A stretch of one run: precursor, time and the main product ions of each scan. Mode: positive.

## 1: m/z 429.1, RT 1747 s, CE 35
[318.9,68]
[341.0,999]
[358.0,33]
[358.7,82]
[410.2,27]
[411.0,83]
[419.8,38]
[420.5,21]

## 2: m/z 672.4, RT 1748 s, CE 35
[255.2,363]
[270.2,67]
[271.8,53]
[272.4,95]
[472.4,64]
[577.3,57]
[610.5,77]
[625.8,60]
[628.5,999]
[630.8,65]
[636.3,80]
[637.5,117]
[642.4,72]
[654.0,425]
[654.8,274]
[655.7,178]
[662.8,139]
[663.5,56]

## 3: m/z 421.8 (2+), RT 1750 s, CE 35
[327.6,94]
[352.5,40]
[357.0,29]
[359.1,30]
[371.1,51]
[374.9,40]
[376.2,40]
[377.3,39]
[379.6,40]
[385.1,60]
[393.2,34]
[401.1,34]
[402.9,346]
[403.9,317]
[405.0,51]
[412.9,999]
[472.4,132]
[672.5,119]

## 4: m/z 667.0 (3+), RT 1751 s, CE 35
[590.0,152]
[593.8,397]
[622.7,304]
[628.7,233]
[644.7,156]
[647.4,503]
[648.5,831]
[649.3,484]
[650.0,149]
[651.3,174]
[655.0,999]
[655.6,258]
[657.7,165]
[704.0,356]
[747.3,554]
[780.0,225]
[813.1,806]
[863.5,227]

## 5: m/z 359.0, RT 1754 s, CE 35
[175.1,54]
[187.1,28]
[268.1,46]
[269.1,147]
[270.0,213]
[271.0,81]
[287.3,33]
[288.7,37]
[311.2,43]
[313.0,31]
[318.1,47]
[323.1,45]
[327.1,51]
[340.3,96]
[341.1,999]
[342.0,42]
[343.1,33]
[358.7,40]

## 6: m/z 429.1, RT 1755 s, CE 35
[318.9,48]
[341.0,999]
[358.1,41]
[358.8,71]
[410.2,31]
[411.0,76]
[419.8,21]

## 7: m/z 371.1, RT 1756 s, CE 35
[147.0,45]
[259.0,32]
[282.1,37]
[353.0,181]
[355.1,999]

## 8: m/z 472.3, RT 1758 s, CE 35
[139.9,93]
[158.3,80]
[175.1,164]
[212.2,122]
[230.2,65]
[254.7,217]
[255.3,897]
[272.3,450]
[412.7,62]
[425.1,60]
[430.6,137]
[436.0,176]
[437.2,77]
[442.4,272]
[453.1,61]
[454.1,999]
[455.3,174]
[463.5,75]

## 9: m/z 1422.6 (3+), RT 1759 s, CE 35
[657.2,388]
[804.6,332]
[1082.9,145]
[1164.5,163]
[1228.1,803]
[1229.2,204]
[1250.9,603]
[1325.4,505]
[1326.9,231]
[1396.3,199]
[1397.0,293]
[1514.2,999]
[1615.9,186]
[1659.7,910]
[1696.9,211]
[1805.2,291]
[1806.1,288]
[1840.5,239]

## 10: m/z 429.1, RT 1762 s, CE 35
[319.1,42]
[341.0,999]
[357.5,23]
[358.6,90]
[410.1,27]
[411.0,73]
[420.0,53]

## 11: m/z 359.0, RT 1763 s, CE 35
[175.2,67]
[187.0,28]
[268.0,61]
[269.1,110]
[270.1,182]
[271.0,58]
[286.7,22]
[287.7,24]
[311.3,25]
[314.8,29]
[317.7,34]
[323.0,32]
[326.9,86]
[330.8,31]
[340.3,135]
[341.1,999]
[342.0,80]
[342.9,23]

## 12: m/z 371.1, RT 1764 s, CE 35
[129.1,29]
[147.1,21]
[259.1,38]
[282.1,26]
[283.1,38]
[329.9,27]
[352.9,214]
[355.1,999]

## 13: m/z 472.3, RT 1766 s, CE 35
[140.2,48]
[158.2,55]
[175.0,107]
[212.1,124]
[255.1,999]
[272.2,237]
[280.1,49]
[358.1,48]
[393.4,36]
[413.0,93]
[426.3,42]
[436.3,67]
[442.4,182]
[453.7,167]
[454.4,287]
[455.4,162]
[460.2,51]
[462.8,60]

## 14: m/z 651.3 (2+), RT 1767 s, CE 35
[355.3,60]
[359.4,56]
[506.9,999]
[507.8,51]
[563.1,51]
[572.3,322]
[588.1,47]
[591.4,51]
[620.4,53]
[626.4,50]
[632.5,149]
[633.3,278]
[634.3,50]
[641.8,76]
[729.6,72]
[757.0,47]
[844.5,66]
[1012.6,228]

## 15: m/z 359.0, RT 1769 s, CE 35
[175.1,68]
[187.2,41]
[245.1,25]
[267.9,91]
[269.0,110]
[270.0,156]
[271.1,92]
[287.1,28]
[287.9,37]
[311.3,42]
[315.1,31]
[318.0,44]
[323.1,43]
[327.0,78]
[330.3,35]
[341.0,999]
[342.2,83]
[358.9,45]

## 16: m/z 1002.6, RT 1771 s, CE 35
[602.4,82]
[654.3,114]
[683.2,110]
[691.3,70]
[692.7,77]
[729.4,96]
[764.3,123]
[782.5,236]
[796.4,254]
[800.4,435]
[814.4,133]
[850.7,81]
[877.5,242]
[895.4,662]
[896.4,93]
[913.6,999]
[983.5,197]
[984.5,497]

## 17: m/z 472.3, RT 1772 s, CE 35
[140.2,101]
[158.2,66]
[175.2,198]
[212.2,86]
[254.5,297]
[255.2,999]
[272.1,420]
[280.3,88]
[379.0,70]
[412.8,62]
[426.1,60]
[427.2,75]
[428.7,78]
[430.7,130]
[436.1,208]
[442.5,133]
[454.1,924]
[455.2,190]

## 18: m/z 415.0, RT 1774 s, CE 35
[326.9,999]
[327.6,21]
[344.6,128]
[396.4,65]
[397.1,122]
[399.2,39]

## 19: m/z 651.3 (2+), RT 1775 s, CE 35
[393.8,69]
[506.8,999]
[507.5,103]
[537.0,71]
[570.4,69]
[572.4,475]
[597.8,84]
[605.0,77]
[607.3,116]
[612.0,72]
[633.1,385]
[634.2,126]
[640.7,117]
[641.8,180]
[642.6,113]
[729.6,81]
[963.6,69]
[1012.5,141]

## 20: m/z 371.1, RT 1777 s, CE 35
[129.0,38]
[147.0,45]
[258.8,35]
[282.1,23]
[283.1,32]
[329.9,27]
[352.9,196]
[355.0,999]

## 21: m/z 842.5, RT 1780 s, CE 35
[323.1,117]
[421.9,203]
[436.2,540]
[454.4,159]
[525.5,129]
[535.4,172]
[571.4,127]
[631.0,120]
[798.6,554]
[806.3,192]
[807.3,171]
[812.8,160]
[815.9,162]
[820.3,221]
[821.9,133]
[823.4,130]
[824.5,999]
[825.6,204]

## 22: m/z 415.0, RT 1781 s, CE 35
[327.1,999]
[344.8,82]
[373.9,26]
[396.2,34]
[397.0,129]
[399.1,32]

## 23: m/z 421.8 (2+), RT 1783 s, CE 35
[171.1,26]
[272.1,29]
[293.2,41]
[327.4,26]
[353.0,26]
[363.1,37]
[377.1,34]
[380.9,23]
[385.3,52]
[386.1,40]
[393.1,23]
[402.9,247]
[403.8,234]
[404.8,65]
[412.8,999]
[472.4,70]
[571.5,24]
[672.7,65]

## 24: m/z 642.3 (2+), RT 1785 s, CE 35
[322.2,131]
[450.5,460]
[467.9,99]
[495.2,208]
[551.4,785]
[552.4,298]
[624.2,698]
[624.9,204]
[633.3,100]
[687.3,120]
[714.5,300]
[715.4,364]
[771.5,999]
[772.5,187]
[816.3,212]
[855.4,97]
[934.5,547]
[944.4,148]

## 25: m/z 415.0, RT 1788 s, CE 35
[327.0,999]
[344.8,113]
[370.8,23]
[379.0,21]
[396.4,70]
[397.0,108]
[399.1,46]

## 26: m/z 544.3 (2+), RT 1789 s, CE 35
[303.2,385]
[418.2,999]
[436.3,240]
[444.0,232]
[523.8,216]
[525.2,473]
[526.1,783]
[527.1,295]
[528.6,202]
[531.5,628]
[535.0,962]
[535.8,204]
[557.5,263]
[644.7,192]
[652.3,213]
[670.3,454]
[758.6,566]
[871.7,250]

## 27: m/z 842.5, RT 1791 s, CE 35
[254.4,105]
[255.1,219]
[422.2,104]
[436.3,464]
[454.4,174]
[535.4,112]
[553.4,297]
[707.3,149]
[784.9,97]
[793.3,131]
[798.5,504]
[806.4,170]
[812.1,150]
[812.9,96]
[823.3,102]
[824.0,265]
[824.7,999]
[825.6,144]

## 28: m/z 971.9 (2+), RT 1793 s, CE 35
[713.4,158]
[748.7,136]
[757.6,693]
[767.4,144]
[786.1,999]
[827.7,196]
[836.6,924]
[854.4,145]
[911.4,521]
[927.5,185]
[945.4,197]
[954.4,466]
[998.5,695]
[999.5,181]
[1111.5,261]
[1212.6,564]
[1213.6,233]
[1513.7,204]

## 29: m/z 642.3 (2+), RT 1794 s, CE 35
[450.3,497]
[467.0,142]
[549.4,123]
[551.6,826]
[552.4,222]
[583.1,145]
[598.2,145]
[623.7,276]
[624.4,881]
[625.4,174]
[632.0,122]
[633.2,190]
[714.5,385]
[715.5,229]
[771.4,999]
[816.5,277]
[934.6,350]
[944.4,192]

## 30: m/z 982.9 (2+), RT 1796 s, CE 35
[880.1,65]
[903.9,66]
[907.9,26]
[916.8,188]
[917.6,30]
[925.5,499]
[926.1,999]
[927.4,24]
[930.0,62]
[937.7,82]
[939.1,24]
[952.1,58]
[953.1,33]
[960.9,75]
[961.6,35]
[965.4,171]
[966.2,89]
[974.5,96]

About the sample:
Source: Homo sapiens
Mass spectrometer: Thermo LTQ XL
Sample: material: sweat; fraction: gel slice B; treatment: exercise on treadmill; method: gel loaded with 2ug_Protein; chromatography: Reversed phase; Easy-Spray PepMap 50µm x 150µm, 100Å, 2µm
Dataset: The in-gel proteomic characterization of exercise-induced sweat - (part III)
